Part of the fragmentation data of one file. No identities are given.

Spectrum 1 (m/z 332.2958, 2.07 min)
105.0698:100 109.1013:91 107.0856:76 135.1171:67 119.0856:63 123.1171:51 121.1014:49 133.1014:49 131.0858:44 117.0701:26 137.1327:16 129.0702:14 130.0779:13 109.1084:12 107.0930:11 135.1250:9 128.0621:9 119.0932:8
